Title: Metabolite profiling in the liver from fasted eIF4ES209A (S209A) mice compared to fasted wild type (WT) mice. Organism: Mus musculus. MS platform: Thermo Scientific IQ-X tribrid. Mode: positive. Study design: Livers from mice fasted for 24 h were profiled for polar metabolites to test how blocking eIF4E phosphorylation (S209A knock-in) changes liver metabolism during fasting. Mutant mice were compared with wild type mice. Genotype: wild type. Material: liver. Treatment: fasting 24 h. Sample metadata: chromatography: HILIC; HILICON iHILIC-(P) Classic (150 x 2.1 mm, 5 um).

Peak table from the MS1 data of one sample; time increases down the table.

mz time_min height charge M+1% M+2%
246.155 3.23 2.5e4 - - -
173.067 3.25 1.3e5 - - -
173.092 3.25 4.2e4 - - -
246.117 3.25 2.7e4 - - -
175.108 3.28 2.4e5 1 9 -
342.337 3.28 2.2e5 1 23 -
298.140 3.28 8.2e4 - - -
220.102 3.28 4.8e4 - - -
118.123 3.28 2.9e4 - - -
160.097 3.30 1.7e5 1 10 -
90.055 3.30 1.4e5 - - -
154.061 3.30 9.7e4 - - -
286.104 3.30 4.4e4 - - -
104.073 3.30 2.5e4 - - -
246.134 3.33 4.4e4 - - -
254.106 3.35 1.5e5 - - -
220.106 3.35 1.3e5 - - -
340.322 3.35 1.0e5 - - -
218.103 3.35 3.4e4 - - -
258.279 3.35 2.9e4 - - -
202.108 3.38 2.7e5 - - -
332.152 3.38 1.8e5 1 16 -
241.093 3.38 1.1e5 - - -
184.097 3.38 9.0e4 - - -
221.116 3.38 6.5e4 - - -
258.074 3.38 3.6e4 - - -
125.096 3.38 2.9e4 - - -
354.134 3.38 2.5e4 - - -
220.108 3.40 1.4e5 - - -
331.155 3.40 4.2e4 - - -
153.058 3.40 2.5e4 - - -
146.118 3.40 2.4e4 - - -
239.103 3.43 1.7e5 - - -
225.085 3.43 4.3e4 - - -
178.090 3.43 3.5e4 - - -
210.087 3.43 3.3e4 - - -
285.335 3.45 1.0e5 - - -
107.060 3.45 3.7e4 - - -
244.118 3.45 3.3e4 - - -
205.118 3.48 2.0e5 - - -
270.316 3.48 1.8e5 1 21 -
151.061 3.48 1.6e5 - - -
139.050 3.48 1.3e5 - - -
264.144 3.48 1.3e5 - - -
356.280 3.48 9.0e4 - - -
283.104 3.48 6.5e4 - - -
127.050 3.48 5.9e4 - - -
158.154 3.48 5.7e4 - - -
360.217 3.48 5.1e4 - - -
248.128 3.48 4.8e4 - - -
453.188 3.48 4.5e4 - - -
130.159 3.48 4.3e4 - - -
250.988 3.48 3.8e4 - - -
828.552 3.48 3.8e4 - - -
98.060 3.48 3.7e4 - - -
210.899 3.48 3.1e4 - - -
126.103 3.48 3.0e4 - - -
210.113 3.48 2.9e4 - - -
123.085 3.48 2.4e4 - - -
304.300 3.50 4.2e5 1 24 -
288.181 3.50 4.1e5 - - -
250.051 3.50 3.9e5 - - -
81.045 3.50 3.3e5 - - -
74.096 3.50 3.3e5 - - -
112.087 3.50 3.2e5 - - -
423.184 3.50 2.9e5 1 13 -
144.066 3.50 2.9e5 - - -
253.093 3.50 2.8e5 - - -
100.112 3.50 2.6e5 - - -
206.102 3.50 2.5e5 - - -
99.055 3.50 2.3e5 - - -
312.193 3.50 2.3e5 1 17 -
365.208 3.50 2.1e5 1 24 -
92.037 3.50 2.1e5 - - -
208.170 3.50 2.0e5 1 15 -
194.154 3.50 1.8e5 1 16 -
111.092 3.50 1.6e5 - - -
257.150 3.50 1.6e5 - - -
289.177 3.50 1.5e5 - - -
212.165 3.50 1.5e5 1 19 -
194.118 3.50 1.3e5 - - -
313.176 3.50 1.3e5 - - -
283.140 3.50 1.1e5 - - -
193.002 3.50 1.0e5 - - -
143.082 3.50 8.8e4 - - -
288.254 3.50 8.7e4 - - -
231.124 3.50 8.1e4 - - -
225.135 3.50 7.6e4 - - -
228.232 3.50 7.5e4 - - -
185.092 3.50 7.4e4 - - -
500.250 3.50 7.4e4 - - -
224.128 3.50 7.2e4 - - -
444.384 3.50 6.6e4 - - -
280.097 3.50 6.1e4 - - -
292.139 3.50 5.9e4 - - -
117.066 3.50 5.8e4 - - -
84.044 3.50 5.7e4 - - -
148.097 3.50 5.5e4 - - -
332.186 3.50 5.0e4 - - -
309.217 3.50 4.8e4 - - -
249.173 3.50 4.8e4 - - -
325.213 3.50 4.8e4 - - -
213.114 3.50 4.7e4 - - -
279.159 3.50 4.5e4 - - -
194.997 3.50 4.3e4 - - -
94.065 3.50 4.3e4 - - -
412.154 3.50 4.3e4 - - -
155.154 3.50 4.1e4 - - -
91.095 3.50 3.8e4 - - -
237.160 3.50 3.7e4 - - -
371.250 3.50 3.7e4 - - -
346.238 3.50 3.7e4 - - -
85.076 3.50 3.6e4 - - -
240.171 3.50 3.5e4 - - -
346.311 3.50 3.5e4 - - -
208.108 3.50 3.4e4 - - -
453.227 3.50 3.4e4 - - -
157.134 3.50 3.4e4 - - -
145.134 3.50 3.4e4 - - -
336.193 3.50 3.3e4 - - -
123.092 3.50 3.2e4 - - -
240.134 3.50 3.2e4 - - -
204.087 3.50 3.2e4 - - -
196.080 3.50 3.1e4 - - -
384.222 3.50 3.0e4 - - -
242.175 3.50 2.9e4 - - -
261.160 3.50 2.9e4 - - -
153.041 3.50 2.9e4 - - -
153.102 3.50 2.8e4 - - -
400.343 3.50 2.8e4 - - -
195.113 3.50 2.7e4 - - -
261.121 3.50 2.7e4 - - -
134.071 3.50 2.6e4 - - -
126.077 3.50 2.6e4 - - -
152.071 3.50 2.5e4 - - -
116.143 3.50 2.5e4 - - -
400.245 3.53 2.4e5 1 29 -
214.100 3.53 9.9e4 - - -
271.167 3.53 9.3e4 - - -
297.160 3.53 8.0e4 - - -
604.327 3.53 7.6e4 - - -
123.964 3.53 7.4e4 - - -
405.200 3.53 6.6e4 - - -
212.106 3.53 6.0e4 - - -
167.082 3.53 6.0e4 - - -
138.066 3.53 5.4e4 - - -
244.155 3.53 5.0e4 - - -
186.222 3.53 4.6e4 - - -
308.186 3.53 4.5e4 - - -
174.113 3.53 4.5e4 - - -
212.118 3.53 3.7e4 - - -
238.107 3.53 3.7e4 - - -
792.553 3.53 3.6e4 - - -
299.160 3.53 3.6e4 - - -
302.139 3.53 3.0e4 - - -
353.208 3.53 2.9e4 - - -
254.140 3.53 2.7e4 - - -
336.181 3.53 2.6e4 - - -
656.253 3.53 2.6e4 - - -
238.180 3.53 2.5e4 - - -
239.139 3.55 2.1e5 1 17 -
250.119 3.55 1.9e5 - - -
189.114 3.55 1.9e5 - - -
446.400 3.55 1.8e5 1 27 -
353.220 3.55 1.6e5 1 23 -
371.316 3.55 1.6e5 1 20 -
178.053 3.55 1.4e5 - - -
323.145 3.55 1.3e5 - - -
224.151 3.55 1.3e5 - - -
310.202 3.55 1.3e5 - - -
188.092 3.55 1.1e5 - - -
186.124 3.55 1.1e5 - - -
241.155 3.55 9.1e4 - - -
445.166 3.55 8.6e4 - - -
314.306 3.55 7.3e4 - - -
248.164 3.55 6.8e4 - - -
129.066 3.55 6.4e4 - - -
157.097 3.55 6.3e4 - - -
149.023 3.55 6.2e4 - - -
333.169 3.55 5.7e4 - - -
418.332 3.55 5.5e4 - - -
129.102 3.55 5.4e4 - - -
127.087 3.55 5.3e4 - - -
486.282 3.55 5.2e4 - - -
835.603 3.55 5.1e4 - - -
228.196 3.55 4.9e4 - - -
177.106 3.55 4.6e4 - - -
126.055 3.55 4.6e4 - - -
278.117 3.55 4.5e4 - - -
249.135 3.55 4.2e4 - - -
663.454 3.55 4.2e4 - - -
283.130 3.55 4.0e4 - - -
289.140 3.55 3.9e4 - - -
218.139 3.55 3.8e4 - - -
284.134 3.55 3.7e4 - - -
113.107 3.55 3.4e4 - - -
403.341 3.55 3.3e4 - - -
159.076 3.55 3.1e4 - - -
438.380 3.55 3.0e4 - - -
265.166 3.55 3.0e4 - - -
124.039 3.55 2.9e4 - - -
239.149 3.55 2.7e4 - - -
306.181 3.55 2.5e4 - - -
168.069 3.55 2.5e4 - - -
111.055 3.58 2.2e5 - - -
273.060 3.58 2.1e5 - - -
146.081 3.58 1.7e5 - - -
289.034 3.58 1.7e5 - - -
430.390 3.58 1.6e5 1 29 -
383.218 3.58 1.5e5 - - -
245.150 3.58 1.4e5 - - -
256.300 3.58 1.3e5 1 21 -
354.141 3.58 1.3e5 - - -
169.134 3.58 1.2e5 - - -
296.134 3.58 9.8e4 - - -
164.092 3.58 7.5e4 - - -
373.274 3.58 7.5e4 1 26 -
402.337 3.58 7.3e4 - - -
193.134 3.58 7.3e4 - - -
228.102 3.58 6.6e4 - - -
233.067 3.58 6.2e4 - - -
239.114 3.58 5.9e4 - - -
432.421 3.58 5.9e4 - - -
315.158 3.58 5.7e4 - - -
82.053 3.58 5.2e4 - - -
312.130 3.58 4.9e4 - - -
408.311 3.58 4.6e4 - - -
252.048 3.58 4.3e4 - - -
206.048 3.58 4.2e4 - - -
312.290 3.58 4.2e4 - - -
272.151 3.58 4.1e4 - - -
209.165 3.58 3.9e4 - - -
252.090 3.58 3.9e4 - - -
259.129 3.58 3.9e4 - - -
323.197 3.58 3.7e4 - - -
382.201 3.58 3.7e4 - - -
142.097 3.58 3.7e4 - - -
355.264 3.58 3.6e4 - - -
125.107 3.58 3.6e4 - - -
209.154 3.58 3.4e4 - - -
322.213 3.58 3.4e4 - - -
133.079 3.58 3.4e4 - - -
207.106 3.58 3.0e4 - - -
328.212 3.58 3.0e4 - - -
546.249 3.58 2.9e4 - - -
266.139 3.58 2.9e4 - - -
147.984 3.58 2.7e4 - - -
275.081 3.58 2.6e4 - - -
178.108 3.58 2.5e4 - - -
178.986 3.58 2.5e4 - - -
230.248 3.60 1.7e5 - - -
165.076 3.60 7.6e4 - - -
123.079 3.60 7.1e4 - - -
182.102 3.60 6.0e4 - - -
305.125 3.60 4.7e4 - - -
188.038 3.60 4.6e4 - - -
224.103 3.60 3.6e4 - - -
147.065 3.60 2.8e4 - - -
218.121 3.63 5.6e4 - - -
242.114 3.65 8.7e4 - - -
222.080 3.65 3.8e4 - - -
160.133 3.68 7.1e4 - - -
207.080 3.71 2.0e5 - - -
255.145 3.71 2.0e5 - - -
233.113 3.71 1.0e5 - - -
156.066 3.71 9.6e4 - - -
70.065 3.71 6.1e4 - - -
406.165 3.71 5.4e4 - - -
226.119 3.71 4.2e4 - - -
97.076 3.71 4.2e4 - - -
174.076 3.71 3.5e4 - - -
261.108 3.71 3.4e4 - - -
211.144 3.71 3.4e4 - - -
610.216 3.71 2.7e4 - - -
176.092 3.73 1.2e5 - - -
217.118 3.73 3.5e4 - - -
185.165 3.76 3.9e4 - - -
149.092 3.76 2.6e4 - - -
246.145 3.78 2.4e5 - - -
252.108 3.78 1.4e5 - - -
328.249 3.78 9.0e4 - - -
196.097 3.78 8.0e4 - - -
189.069 3.78 7.4e4 - - -
451.211 3.78 6.6e4 - - -
173.081 3.78 5.0e4 - - -
210.080 3.78 4.8e4 - - -
401.115 3.78 3.4e4 - - -
290.180 3.78 2.9e4 - - -
266.089 3.81 1.2e5 - - -
212.107 3.81 8.4e4 - - -
238.093 3.81 7.0e4 - - -
242.284 3.81 5.7e4 - - -
233.152 3.81 5.7e4 - - -
148.060 3.81 4.8e4 - - -
234.134 3.81 4.6e4 - - -
245.095 3.81 4.4e4 - - -
295.150 3.81 3.7e4 - - -
178.073 3.81 3.1e4 - - -
190.117 3.81 2.7e4 - - -
274.090 3.81 2.5e4 - - -
268.082 3.84 2.8e5 - - -
461.182 3.84 1.6e5 1 21 -
268.077 3.84 1.5e5 - - -
330.026 3.84 1.4e5 - - -
284.099 3.84 1.1e5 - - -
268.136 3.84 1.1e5 - - -
332.024 3.84 7.6e4 - - -
439.102 3.84 6.7e4 - - -
268.067 3.84 6.0e4 - - -
290.086 3.84 5.1e4 - - -
265.104 3.84 3.6e4 - - -
294.100 3.84 3.6e4 - - -
85.028 3.84 3.2e4 - - -
328.139 3.86 4.0e5 1 23 -
215.139 3.86 1.3e5 - - -
310.129 3.86 1.3e5 - - -
266.954 3.86 7.1e4 - - -
138.055 3.86 6.5e4 - - -
269.262 3.86 5.5e4 - - -
250.129 3.86 4.9e4 - - -
460.379 3.86 4.1e4 - - -
170.056 3.86 3.2e4 - - -
699.164 3.86 3.1e4 - - -
326.233 3.86 2.9e4 - - -
448.415 3.86 2.7e4 - - -
112.051 3.89 3.2e5 - - -
137.059 3.89 2.3e5 - - -
258.109 3.89 1.5e5 - - -
347.150 3.89 1.4e5 - - -
304.212 3.89 6.3e4 - - -
177.066 3.89 4.1e4 - - -
402.359 3.91 9.6e4 1 29 47
261.145 3.91 2.8e4 - - -
255.098 3.94 1.5e5 1 19 -
371.168 3.94 9.0e4 - - -
194.048 3.94 3.4e4 - - -
136.087 3.94 2.5e4 - - -
114.055 3.96 2.2e5 - - -
159.076 3.96 5.8e4 - - -
141.070 3.96 5.3e4 - - -
142.063 3.96 5.2e4 - - -
214.144 3.96 3.0e4 - - -
169.061 3.96 3.0e4 - - -
253.118 3.96 2.6e4 - - -
186.087 3.99 1.4e5 - - -
274.165 3.99 4.6e4 - - -
370.173 3.99 4.1e4 - - -
200.092 3.99 3.2e4 - - -
114.068 4.02 2.7e5 - - -
115.063 4.02 2.4e5 - - -
114.071 4.02 1.9e5 - - -
136.048 4.02 8.1e4 - - -
228.122 4.02 5.2e4 - - -
208.118 4.02 5.1e4 - - -
86.071 4.02 3.1e4 - - -
307.144 4.02 3.1e4 - - -
217.015 4.02 3.0e4 - - -
496.277 4.02 2.7e4 - - -
114.076 4.04 3.2e4 - - -
351.177 4.07 7.0e4 - - -
228.269 4.09 5.1e4 - - -
162.076 4.12 2.6e5 - - -
126.066 4.12 2.2e5 - - -
144.066 4.12 1.4e5 - - -
164.038 4.12 1.2e5 - - -
231.098 4.12 7.3e4 - - -
269.125 4.12 6.4e4 - - -
296.134 4.12 4.9e4 - - -
146.027 4.12 4.8e4 - - -
176.092 4.12 4.0e4 - - -
332.187 4.12 3.9e4 - - -
181.053 4.12 3.8e4 - - -
405.200 4.12 2.9e4 - - -
286.202 4.12 2.7e4 - - -
169.097 4.15 2.2e5 1 10 8
480.040 4.15 1.2e5 1 23 74
205.064 4.15 9.0e4 - - -
117.102 4.15 4.7e4 - - -
247.182 4.15 2.5e4 - - -
90.091 4.17 3.9e5 - - -
350.122 4.17 2.1e5 - - -
305.171 4.17 5.6e4 - - -
152.071 4.17 4.8e4 - - -
232.064 4.17 4.0e4 - - -
192.069 4.17 3.8e4 - - -
524.228 4.17 3.5e4 - - -
258.145 4.17 3.2e4 - - -
212.111 4.17 3.2e4 - - -
229.118 4.17 3.1e4 - - -
293.075 4.17 3.1e4 - - -
576.295 4.17 2.7e4 - - -
201.087 4.17 2.7e4 - - -
104.072 4.17 2.7e4 - - -
210.113 4.17 2.7e4 - - -
139.098 4.20 3.0e5 - - -
185.627 4.20 2.8e5 - - -
130.061 4.20 2.8e5 - - -
250.129 4.20 1.7e5 - - -
232.129 4.20 1.3e5 - - -
381.188 4.20 1.3e5 - - -
